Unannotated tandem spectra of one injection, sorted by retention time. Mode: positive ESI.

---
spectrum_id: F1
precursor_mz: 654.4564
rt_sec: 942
m_z: [313.243, 317.255, 377.363, 391.217, 392.373, 394.331, 395.276, 420.378, 490.348, 518.326, 519.322, 520.389, 532.280, 533.344, 536.304, 586.334, 587.235, 592.382, 609.317, 634.481, 636.348, 637.299]
rel_int: [52, 53, 39, 105, 150, 249, 72, 52, 34, 1000, 347, 169, 156, 120, 35, 56, 45, 166, 36, 35, 79, 79]

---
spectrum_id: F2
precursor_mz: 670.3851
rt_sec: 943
m_z: [311.095, 312.070, 393.251, 410.326, 411.319, 445.302, 534.242, 627.322, 633.292, 648.063, 651.370, 652.404, 652.718, 653.364, 654.321, 662.698, 663.343, 665.513, 667.375, 667.680, 668.056, 668.474]
rel_int: [688, 418, 239, 542, 252, 459, 223, 256, 222, 269, 219, 1000, 308, 429, 665, 212, 261, 874, 452, 608, 232, 231]

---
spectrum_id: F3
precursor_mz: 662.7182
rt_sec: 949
m_z: [218.071, 336.144, 337.181, 354.125, 449.208, 450.202, 451.279, 495.287, 496.187, 549.248, 550.235, 551.258, 552.268, 607.244, 608.279, 644.299]
rel_int: [46, 543, 167, 52, 194, 72, 34, 73, 33, 1000, 328, 451, 128, 509, 169, 31]

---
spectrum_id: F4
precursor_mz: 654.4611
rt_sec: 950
m_z: [210.132, 214.077, 232.016, 375.834, 394.361, 396.343, 420.453, 485.205, 513.244, 518.268, 518.419, 519.341, 520.334, 532.272, 536.378, 586.338, 617.999, 636.267, 636.623, 637.303, 637.706, 652.430]
rel_int: [131, 113, 116, 138, 209, 176, 142, 160, 115, 1000, 188, 307, 253, 172, 112, 164, 141, 124, 111, 259, 253, 177]

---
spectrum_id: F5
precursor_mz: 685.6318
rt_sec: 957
m_z: [196.083, 354.995, 429.252, 430.268, 455.307, 514.313, 526.241, 541.288, 640.263, 641.334, 642.293, 652.372, 653.361, 666.413, 667.434, 668.356, 669.356, 671.345, 671.689, 680.518, 682.705, 683.329]
rel_int: [140, 136, 109, 90, 84, 73, 75, 84, 1000, 493, 79, 74, 70, 69, 116, 78, 84, 91, 74, 71, 450, 759]

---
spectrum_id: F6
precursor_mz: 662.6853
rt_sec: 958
m_z: [218.129, 236.098, 336.147, 337.183, 354.163, 355.169, 449.237, 450.280, 467.259, 495.292, 549.262, 550.234, 551.271, 552.295, 607.309, 608.271]
rel_int: [82, 32, 494, 132, 70, 32, 251, 56, 30, 52, 1000, 363, 288, 75, 312, 111]

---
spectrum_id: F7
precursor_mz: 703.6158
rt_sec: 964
m_z: [389.141, 390.096, 419.156, 420.103, 553.234, 569.297, 570.335, 661.397, 674.416, 685.416, 686.036, 686.364, 687.038, 696.793, 697.083, 697.416, 697.717, 698.051, 698.428, 698.874, 701.309, 701.711]
rel_int: [786, 143, 601, 140, 139, 937, 301, 134, 114, 221, 151, 342, 210, 299, 920, 1000, 344, 359, 113, 162, 672, 301]

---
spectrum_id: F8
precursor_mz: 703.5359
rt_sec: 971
m_z: [350.145, 389.134, 415.956, 419.140, 545.380, 569.288, 577.272, 655.265, 684.264, 685.430, 686.046, 686.329, 696.789, 697.069, 697.420, 697.763, 698.176, 698.482, 698.952, 699.464, 701.393, 701.774]
rel_int: [135, 187, 104, 144, 113, 151, 185, 128, 116, 233, 143, 314, 662, 663, 765, 458, 219, 282, 110, 163, 1000, 113]

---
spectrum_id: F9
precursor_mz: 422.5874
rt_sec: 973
m_z: [134.135, 135.164, 148.132, 170.080, 182.087, 195.118, 196.113, 238.175, 260.204, 261.313, 274.241, 288.196, 296.246, 322.264, 323.262, 336.230, 337.245, 338.236, 350.277, 351.211, 352.207, 377.199]
rel_int: [436, 62, 123, 59, 52, 59, 68, 77, 196, 62, 108, 49, 184, 87, 49, 1000, 372, 111, 165, 61, 46, 56]

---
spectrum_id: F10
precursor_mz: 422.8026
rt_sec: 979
m_z: [134.111, 135.115, 148.152, 162.058, 180.067, 182.059, 194.120, 195.124, 196.084, 238.190, 274.235, 296.241, 297.201, 322.227, 323.238, 336.260, 337.222, 338.237, 350.273, 351.232, 352.343, 406.265]
rel_int: [669, 56, 135, 46, 39, 51, 44, 45, 50, 42, 87, 206, 51, 96, 48, 1000, 579, 140, 83, 51, 41, 37]

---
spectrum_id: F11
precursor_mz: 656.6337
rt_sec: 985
m_z: [394.282, 396.353, 397.342, 422.387, 492.403, 518.287, 520.339, 521.337, 522.328, 534.326, 535.267, 588.382, 594.406, 595.423, 610.354, 612.342, 622.621, 638.416, 639.319, 640.227, 642.029, 642.440]
rel_int: [40, 250, 111, 89, 60, 55, 1000, 337, 136, 153, 80, 82, 187, 98, 38, 40, 38, 110, 53, 40, 53, 53]

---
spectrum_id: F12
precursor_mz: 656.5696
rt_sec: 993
m_z: [394.347, 396.341, 397.356, 492.347, 518.344, 519.383, 520.344, 521.342, 522.376, 532.291, 534.355, 588.260, 592.376, 594.375, 601.284, 636.317, 638.374, 639.382, 640.219, 641.994, 642.714, 654.441]
rel_int: [128, 340, 140, 59, 256, 85, 1000, 341, 70, 74, 207, 148, 106, 174, 186, 64, 134, 91, 177, 95, 62, 235]

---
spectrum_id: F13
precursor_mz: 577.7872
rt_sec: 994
m_z: [252.209, 297.353, 321.364, 336.303, 391.354, 407.376, 436.528, 437.230, 477.366, 511.241, 539.447, 540.444, 541.267, 557.425, 558.452, 559.426, 559.606, 559.871, 560.424, 560.599, 561.449, 575.385]
rel_int: [96, 96, 194, 93, 183, 151, 197, 144, 116, 97, 138, 99, 121, 482, 500, 216, 95, 162, 105, 93, 167, 1000]

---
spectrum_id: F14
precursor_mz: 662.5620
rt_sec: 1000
m_z: [218.085, 336.153, 337.154, 354.160, 449.208, 450.258, 467.263, 549.246, 550.249, 551.313, 607.304]
rel_int: [44, 601, 140, 97, 281, 55, 32, 1000, 340, 91, 89]

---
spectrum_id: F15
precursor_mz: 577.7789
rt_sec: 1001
m_z: [163.101, 200.003, 201.140, 230.017, 243.053, 265.205, 296.292, 354.980, 433.361, 434.388, 448.231, 465.108, 502.428, 519.253, 533.410, 540.432, 546.585, 551.272, 558.506, 559.559, 560.387, 575.353]
rel_int: [240, 197, 250, 220, 199, 239, 298, 328, 205, 226, 227, 212, 286, 292, 291, 278, 212, 228, 651, 403, 1000, 306]

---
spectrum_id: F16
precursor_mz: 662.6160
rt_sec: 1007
m_z: [218.100, 236.147, 336.155, 337.157, 338.190, 354.151, 449.222, 450.203, 549.238, 550.228, 551.247, 607.265]
rel_int: [71, 45, 616, 147, 36, 68, 306, 96, 1000, 258, 147, 127]

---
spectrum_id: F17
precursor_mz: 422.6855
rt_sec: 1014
m_z: [134.076, 148.114, 162.149, 322.245, 323.216, 336.249, 337.212, 338.247, 350.275, 351.266, 364.306]
rel_int: [44, 108, 36, 106, 42, 1000, 337, 33, 96, 79, 44]

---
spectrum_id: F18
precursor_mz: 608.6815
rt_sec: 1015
m_z: [285.022, 313.271, 327.059, 341.054, 344.272, 354.954, 363.397, 371.160, 384.772, 393.084, 469.803, 496.147, 519.266, 522.678, 541.147, 546.148, 551.225, 563.395, 572.241, 578.320, 589.415, 590.328]
rel_int: [356, 335, 316, 269, 287, 551, 279, 282, 290, 432, 265, 260, 341, 308, 411, 283, 771, 603, 450, 495, 1000, 369]

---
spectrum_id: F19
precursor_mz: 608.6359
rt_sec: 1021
m_z: [198.021, 210.131, 236.293, 267.234, 294.198, 327.199, 355.019, 396.265, 397.242, 495.234, 551.302, 562.352, 563.470, 564.358, 588.411, 589.448, 590.412, 591.241, 591.426, 592.510, 603.400, 606.492]
rel_int: [51, 66, 49, 94, 49, 51, 154, 141, 59, 50, 95, 56, 77, 56, 226, 333, 124, 103, 71, 243, 84, 1000]

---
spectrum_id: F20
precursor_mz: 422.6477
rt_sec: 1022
m_z: [134.119, 148.129, 195.105, 296.219, 322.261, 323.234, 336.237, 337.260, 350.242, 351.241, 364.241, 365.243, 377.250, 403.180, 405.273, 406.381]
rel_int: [58, 133, 39, 58, 94, 35, 1000, 308, 107, 68, 52, 35, 73, 30, 45, 76]

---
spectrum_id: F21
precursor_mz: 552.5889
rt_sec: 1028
m_z: [256.258, 296.323, 297.295, 298.314, 314.298, 315.372, 534.528, 535.493, 536.538]
rel_int: [98, 802, 238, 40, 269, 40, 1000, 382, 58]

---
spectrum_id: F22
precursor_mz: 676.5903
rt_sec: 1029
m_z: [218.053, 232.148, 336.120, 337.201, 350.194, 351.175, 354.136, 368.117, 436.388, 449.221, 463.181, 464.205, 549.258, 550.224, 551.280, 563.255, 564.275, 565.197, 658.465, 661.361, 661.673, 674.497]
rel_int: [68, 53, 579, 159, 338, 97, 90, 65, 63, 104, 191, 132, 579, 126, 78, 1000, 400, 88, 40, 60, 64, 122]

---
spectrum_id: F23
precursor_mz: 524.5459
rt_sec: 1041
m_z: [476.447, 488.412, 489.400, 496.469, 506.410, 507.418, 508.481]
rel_int: [49, 85, 42, 100, 1000, 349, 58]

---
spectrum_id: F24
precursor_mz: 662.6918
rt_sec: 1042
m_z: [218.106, 336.145, 337.147, 338.278, 354.159, 355.130, 449.212, 450.237, 495.228, 549.287, 550.202, 551.237, 552.248, 607.290, 608.287]
rel_int: [62, 670, 129, 33, 76, 30, 288, 89, 58, 1000, 306, 180, 51, 207, 90]

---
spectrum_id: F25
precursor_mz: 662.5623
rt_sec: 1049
m_z: [218.104, 336.150, 337.150, 338.138, 354.166, 449.233, 450.226, 495.180, 549.232, 550.241, 551.285, 552.173, 607.284, 642.409]
rel_int: [61, 555, 164, 36, 89, 289, 78, 34, 1000, 327, 235, 35, 168, 31]

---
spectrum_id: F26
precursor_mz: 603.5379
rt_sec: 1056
m_z: [264.284, 265.162, 421.299, 433.269, 437.225, 507.331, 529.472, 545.572, 559.212, 573.945, 579.544, 579.869, 582.833, 584.392, 585.156, 585.510, 586.057, 586.480, 587.464, 588.716, 591.770, 592.569]
rel_int: [772, 1000, 307, 293, 310, 291, 335, 493, 285, 664, 391, 295, 326, 457, 368, 343, 287, 909, 341, 423, 394, 526]

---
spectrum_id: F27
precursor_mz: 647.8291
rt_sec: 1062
m_z: [235.137, 291.107, 329.125, 330.202, 347.178, 348.071, 385.174, 386.185, 423.155, 441.248, 442.212, 535.257, 536.292, 549.232, 591.317, 592.340, 593.339, 608.029, 629.427, 630.536, 631.067]
rel_int: [33, 132, 135, 41, 123, 35, 332, 85, 39, 1000, 220, 82, 37, 33, 423, 171, 51, 44, 32, 35, 33]

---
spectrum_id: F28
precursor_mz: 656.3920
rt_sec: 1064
m_z: [210.136, 214.133, 341.308, 394.339, 396.358, 397.332, 422.390, 492.354, 518.376, 520.335, 521.363, 522.294, 534.370, 535.323, 588.341, 594.340, 595.453, 608.511, 610.370, 638.405, 639.310, 640.314]
rel_int: [35, 35, 47, 39, 421, 163, 65, 59, 52, 1000, 320, 78, 167, 75, 89, 142, 42, 35, 35, 102, 87, 111]

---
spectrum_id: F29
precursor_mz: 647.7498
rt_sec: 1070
m_z: [235.014, 273.047, 291.059, 329.136, 347.178, 385.192, 386.277, 423.222, 441.242, 442.241, 535.284, 591.313, 592.328]
rel_int: [69, 33, 92, 108, 111, 248, 75, 40, 1000, 208, 87, 389, 171]

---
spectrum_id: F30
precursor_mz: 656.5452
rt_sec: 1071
m_z: [196.153, 210.172, 396.332, 397.386, 422.406, 450.428, 492.337, 520.334, 521.336, 522.350, 534.360, 535.329, 538.292, 588.386, 592.426, 594.343, 594.506, 595.442, 620.357, 638.407, 639.347, 640.300]
rel_int: [41, 55, 474, 126, 47, 61, 57, 1000, 306, 114, 155, 73, 47, 101, 35, 131, 36, 75, 56, 83, 52, 85]

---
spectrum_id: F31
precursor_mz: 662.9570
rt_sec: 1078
m_z: [218.173, 336.158, 337.146, 354.133, 449.237, 450.203, 495.240, 496.267, 549.266, 550.265, 551.256, 552.237, 607.290, 608.290, 640.108]
rel_int: [42, 346, 102, 56, 186, 69, 94, 70, 652, 242, 649, 193, 1000, 360, 34]

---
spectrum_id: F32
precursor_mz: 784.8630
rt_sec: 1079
m_z: [304.116, 599.515, 630.303, 719.856, 720.588, 724.292, 734.423, 737.648, 739.216, 739.451, 742.892, 744.023, 746.869, 755.420, 755.737, 764.438, 765.344, 765.531, 766.177, 766.423, 782.812, 782.964]
rel_int: [431, 532, 526, 632, 450, 778, 679, 525, 510, 596, 456, 574, 707, 758, 447, 770, 1000, 732, 675, 486, 642, 582]

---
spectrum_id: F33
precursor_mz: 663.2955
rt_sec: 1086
m_z: [336.143, 337.110, 354.244, 449.230, 450.217, 495.241, 496.259, 549.263, 550.254, 551.301, 552.294, 607.328, 608.272, 619.293, 647.281, 661.238]
rel_int: [294, 64, 49, 146, 50, 154, 52, 592, 200, 706, 295, 1000, 318, 31, 40, 35]

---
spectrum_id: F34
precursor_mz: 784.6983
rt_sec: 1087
m_z: [530.460, 559.835, 618.580, 634.116, 685.317, 705.429, 709.105, 724.280, 725.329, 725.836, 738.169, 738.639, 742.321, 759.214, 763.698, 764.645, 765.572, 766.241, 776.324, 777.080, 782.673, 782.996]
rel_int: [442, 444, 385, 384, 1000, 384, 474, 494, 470, 384, 486, 609, 409, 532, 376, 915, 653, 571, 371, 609, 559, 637]

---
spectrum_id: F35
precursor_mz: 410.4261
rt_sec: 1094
m_z: [134.062, 162.075, 163.080, 190.040, 191.130, 202.077, 231.144, 283.187, 284.175, 288.076, 289.057, 296.044, 318.786, 334.130, 336.227, 373.375, 379.168, 382.964, 388.185, 389.789, 391.237, 392.314]
rel_int: [72, 268, 37, 707, 108, 38, 36, 1000, 189, 56, 286, 48, 37, 71, 45, 39, 50, 130, 65, 42, 55, 42]

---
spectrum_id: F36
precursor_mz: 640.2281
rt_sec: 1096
m_z: [186.113, 196.112, 197.077, 214.148, 427.292, 428.192, 507.927, 509.823, 527.259, 528.214, 579.644, 592.691, 593.575, 594.539, 594.853, 609.335, 612.188, 613.379, 615.661, 620.629, 623.860, 628.806]
rel_int: [118, 1000, 94, 424, 253, 69, 52, 88, 148, 92, 94, 104, 60, 62, 68, 68, 102, 55, 72, 52, 69, 53]

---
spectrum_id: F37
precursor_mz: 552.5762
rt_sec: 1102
m_z: [359.861, 361.874, 362.874, 453.328, 455.267, 471.657, 472.561, 473.137, 490.161, 490.482, 490.947, 491.228, 491.498, 491.731, 492.132, 492.651, 492.895, 521.623, 523.106, 523.418, 523.715, 523.942]
rel_int: [141, 1000, 120, 64, 72, 108, 91, 72, 68, 82, 92, 95, 75, 74, 148, 145, 67, 79, 70, 66, 77, 75]

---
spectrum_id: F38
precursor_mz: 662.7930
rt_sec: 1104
m_z: [336.165, 337.177, 354.188, 449.231, 450.306, 495.204, 496.254, 549.243, 550.241, 551.266, 552.221, 606.902, 607.286, 608.299, 617.548, 640.254, 647.316, 648.212, 648.408]
rel_int: [213, 80, 56, 85, 67, 180, 51, 570, 158, 691, 261, 35, 1000, 331, 45, 43, 170, 47, 36]

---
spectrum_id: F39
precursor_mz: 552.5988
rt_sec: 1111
m_z: [359.896, 361.897, 362.910, 455.198, 472.902, 473.436, 473.871, 477.930, 489.693, 490.770, 491.048, 491.455, 491.838, 492.320, 493.120, 493.360, 493.677, 520.766, 522.743, 523.122, 523.421, 523.733]
rel_int: [146, 1000, 133, 77, 61, 104, 64, 56, 68, 69, 76, 128, 150, 89, 83, 63, 136, 62, 60, 72, 97, 60]

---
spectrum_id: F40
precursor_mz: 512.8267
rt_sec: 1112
m_z: [435.162, 455.231, 471.708, 472.855, 473.431, 484.714, 485.130, 485.682, 486.229, 486.715, 489.705, 490.449, 490.977, 491.311, 492.112, 492.522, 493.144, 493.367, 493.806, 494.572, 495.816, 504.914]
rel_int: [425, 836, 422, 514, 378, 567, 476, 567, 617, 505, 539, 518, 634, 1000, 583, 583, 757, 419, 538, 403, 667, 358]

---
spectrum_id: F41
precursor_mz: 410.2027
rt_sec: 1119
m_z: [134.145, 162.141, 163.119, 190.076, 190.978, 283.156, 284.205, 287.094, 289.034, 311.214, 334.036, 336.197, 367.893, 382.934, 383.769, 384.182, 387.676, 389.286, 390.434, 391.153, 392.072, 393.276]
rel_int: [90, 277, 47, 724, 56, 1000, 221, 44, 261, 51, 53, 108, 52, 94, 65, 56, 51, 68, 52, 77, 62, 104]

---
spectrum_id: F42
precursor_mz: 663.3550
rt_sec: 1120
m_z: [336.162, 337.167, 354.230, 449.213, 450.239, 495.284, 496.251, 549.254, 550.269, 551.243, 552.263, 599.907, 607.293, 608.299, 617.627, 639.541, 647.320, 648.419]
rel_int: [168, 102, 43, 64, 45, 150, 76, 255, 172, 659, 240, 36, 1000, 375, 50, 36, 168, 89]

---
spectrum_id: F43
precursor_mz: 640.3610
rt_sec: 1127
m_z: [186.080, 196.109, 197.145, 214.120, 310.051, 427.187, 428.232, 445.152, 527.277, 528.224, 539.460, 542.620, 593.744, 594.757, 595.164, 595.717, 612.166, 612.376, 613.315, 616.848, 621.904, 624.376]
rel_int: [71, 1000, 89, 539, 90, 297, 67, 64, 176, 180, 80, 88, 79, 87, 62, 111, 103, 67, 117, 70, 113, 62]

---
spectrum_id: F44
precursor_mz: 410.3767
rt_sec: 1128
m_z: [134.100, 162.066, 190.071, 191.040, 283.155, 284.197, 288.357, 289.101, 334.105, 336.115, 367.886, 379.172, 382.965, 384.177, 385.861, 386.979, 387.947, 388.962, 390.292, 391.219, 391.731, 394.884]
rel_int: [114, 261, 763, 56, 1000, 254, 72, 236, 70, 101, 53, 51, 136, 51, 50, 81, 48, 62, 61, 73, 57, 52]

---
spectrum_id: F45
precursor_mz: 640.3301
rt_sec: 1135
m_z: [196.135, 197.074, 214.115, 331.092, 412.241, 427.204, 527.278, 542.725, 577.522, 578.017, 593.549, 593.777, 594.730, 595.546, 596.405, 607.837, 612.354, 616.488, 617.017, 620.576, 622.255, 622.652]
rel_int: [1000, 142, 530, 78, 88, 439, 228, 92, 73, 108, 88, 104, 134, 110, 75, 92, 89, 144, 99, 93, 119, 84]

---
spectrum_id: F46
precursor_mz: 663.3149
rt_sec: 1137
m_z: [336.116, 337.170, 449.262, 450.232, 495.202, 496.305, 549.231, 550.282, 551.268, 552.272, 607.281, 608.297, 616.548, 617.520, 647.324, 648.391, 649.303]
rel_int: [143, 44, 55, 51, 129, 47, 215, 85, 616, 231, 1000, 282, 48, 52, 106, 79, 38]

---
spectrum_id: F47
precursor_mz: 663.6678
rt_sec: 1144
m_z: [495.260, 496.161, 551.241, 552.247, 607.288, 608.263, 609.311]
rel_int: [267, 69, 701, 214, 1000, 530, 98]

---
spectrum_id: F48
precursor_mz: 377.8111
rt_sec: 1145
m_z: [142.062, 155.057, 157.116, 159.084, 160.138, 161.147, 171.077, 172.167, 183.137, 185.117, 197.082, 199.031, 209.081, 211.085, 251.165, 252.095, 253.136, 254.174, 278.304, 279.203, 309.195, 353.241]
rel_int: [363, 182, 783, 1000, 218, 128, 886, 157, 116, 321, 451, 119, 123, 167, 273, 151, 700, 203, 112, 134, 108, 123]

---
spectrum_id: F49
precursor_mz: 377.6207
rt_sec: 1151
m_z: [130.112, 142.024, 143.075, 157.113, 158.092, 159.102, 171.112, 172.098, 183.071, 185.118, 187.139, 197.102, 199.119, 239.080, 241.084, 251.145, 252.156, 253.178, 254.273, 293.164, 295.116, 352.885]
rel_int: [167, 125, 144, 438, 132, 1000, 956, 195, 150, 214, 96, 368, 230, 138, 88, 377, 139, 371, 90, 216, 112, 86]

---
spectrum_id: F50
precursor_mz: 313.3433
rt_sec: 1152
m_z: [103.134, 109.145, 110.116, 121.084, 123.090, 126.928, 131.173, 137.077, 173.140, 179.178, 204.929, 213.199, 221.271, 239.153, 257.172, 258.242, 266.053, 268.866, 284.055, 292.282, 294.304, 297.962]
rel_int: [180, 1000, 104, 117, 201, 87, 316, 124, 176, 114, 103, 220, 99, 450, 960, 213, 189, 94, 136, 95, 127, 97]

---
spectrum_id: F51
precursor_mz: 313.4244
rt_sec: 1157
m_z: [101.053, 109.129, 110.052, 111.038, 112.931, 117.092, 124.932, 131.112, 137.027, 142.178, 170.115, 194.178, 239.057, 239.274, 255.272, 257.212, 258.243, 261.928, 266.302, 267.146, 270.959, 294.084]
rel_int: [468, 435, 342, 405, 254, 364, 286, 217, 602, 444, 240, 421, 550, 462, 248, 587, 1000, 249, 196, 242, 452, 184]

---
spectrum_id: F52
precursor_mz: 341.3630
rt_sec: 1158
m_z: [109.125, 111.115, 113.043, 123.164, 125.115, 136.996, 149.109, 165.178, 173.084, 191.241, 247.210, 249.138, 267.142, 276.741, 284.053, 285.079, 296.148, 311.928, 321.209, 322.223, 324.179, 332.152]
rel_int: [243, 944, 299, 862, 255, 239, 286, 223, 250, 297, 269, 574, 253, 318, 385, 1000, 378, 551, 224, 241, 268, 272]

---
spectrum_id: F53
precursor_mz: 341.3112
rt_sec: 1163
m_z: [109.147, 151.069, 188.147, 247.199, 297.771, 297.961, 316.763, 318.705, 319.709]
rel_int: [623, 449, 963, 43, 262, 1000, 45, 95, 353]

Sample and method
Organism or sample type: Fungi
Mass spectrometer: amaZon X
Preparation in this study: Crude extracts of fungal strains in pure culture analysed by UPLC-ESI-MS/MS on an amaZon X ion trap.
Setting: root endosphere isolate
Material: crude extract of pure fungal culture
Method: UPLC-ESI-MS/MS, amaZon X
Data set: Metabolomics-based chemotaxonomy of root endophytic fungi - UPLC-ESI-MS/MS dataset
Tags: Endophytes, Fungi
